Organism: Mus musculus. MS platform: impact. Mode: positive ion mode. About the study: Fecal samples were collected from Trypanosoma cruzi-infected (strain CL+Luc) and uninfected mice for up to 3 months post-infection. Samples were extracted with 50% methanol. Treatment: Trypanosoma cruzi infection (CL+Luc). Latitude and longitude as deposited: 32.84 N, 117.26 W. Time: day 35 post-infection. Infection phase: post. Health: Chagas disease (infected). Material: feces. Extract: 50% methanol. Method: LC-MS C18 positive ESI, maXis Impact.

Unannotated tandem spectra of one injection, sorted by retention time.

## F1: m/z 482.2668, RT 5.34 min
m/z, norm. int. %
335.1919, 100
353.2019, 44
317.1821, 42
336.1949, 17
176.1119, 16
289.1938, 14
241.1588, 12
318.1868, 9
158.1018, 8
354.2052, 7

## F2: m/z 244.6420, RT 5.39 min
m/z, norm. int. %
224.1283, 100
170.0827, 52
206.1180, 47
105.0751, 45
97.9730, 42
215.1239, 41
107.0906, 40
81.0754, 32
197.1092, 31
145.1057, 29

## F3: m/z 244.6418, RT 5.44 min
m/z, norm. int. %
224.1285, 100
206.1184, 54
97.9730, 49
170.0824, 47
105.0748, 47
107.0908, 40
215.1236, 37
197.1109, 36
131.0907, 34
145.1051, 31

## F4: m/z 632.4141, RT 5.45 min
m/z, norm. int. %
355.2669, 100
465.2537, 48
447.2442, 33
356.2697, 32
373.2762, 19
466.2579, 14
347.1320, 13
536.2346, 11
448.2463, 11
429.2363, 10

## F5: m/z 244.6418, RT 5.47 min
m/z, norm. int. %
224.1287, 100
170.0833, 48
105.0751, 45
215.1243, 41
107.0904, 36
97.9723, 35
206.1192, 33
131.0898, 30
93.0751, 30
197.1117, 29

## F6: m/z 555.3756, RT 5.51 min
m/z, norm. int. %
131.0747, 100
455.3150, 39
180.1045, 32
103.0799, 23
277.0921, 15
456.3235, 14
553.2545, 11
365.1396, 10
85.0340, 10
333.2115, 9

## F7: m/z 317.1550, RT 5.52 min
m/z, norm. int. %
180.1062, 100
222.0475, 26
240.0575, 24
224.0628, 17
204.0369, 15
206.0530, 14
124.0806, 11
242.0730, 10
181.1092, 10
138.0955, 9

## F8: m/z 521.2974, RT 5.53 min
m/z, norm. int. %
180.1060, 100
347.1300, 37
303.1733, 21
365.1404, 18
329.1203, 17
519.3143, 15
181.1089, 12
168.1066, 9
228.0507, 8
124.0810, 8

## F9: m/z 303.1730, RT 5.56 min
m/z, norm. int. %
180.1061, 100
124.0805, 30
138.0984, 14
95.0901, 11
121.0930, 9
96.0852, 7
105.0740, 7
81.0745, 7
214.1137, 7
120.0854, 6

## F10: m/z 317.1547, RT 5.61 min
m/z, norm. int. %
180.1057, 100
240.0577, 24
222.0475, 23
206.0536, 18
224.0636, 16
137.0648, 16
204.0376, 15
181.1080, 11
242.0733, 11
138.0970, 10

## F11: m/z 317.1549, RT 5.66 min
m/z, norm. int. %
180.1062, 100
240.0588, 36
206.0520, 25
222.0465, 21
204.0369, 21
224.0627, 20
181.1082, 18
124.0807, 13
137.0660, 12
121.0955, 11

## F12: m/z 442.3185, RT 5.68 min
m/z, norm. int. %
442.3185, 100
85.0340, 52
249.1883, 47
149.1000, 23
144.1063, 21
121.1056, 18
351.2193, 16
135.1215, 16
133.1061, 15
137.1009, 14
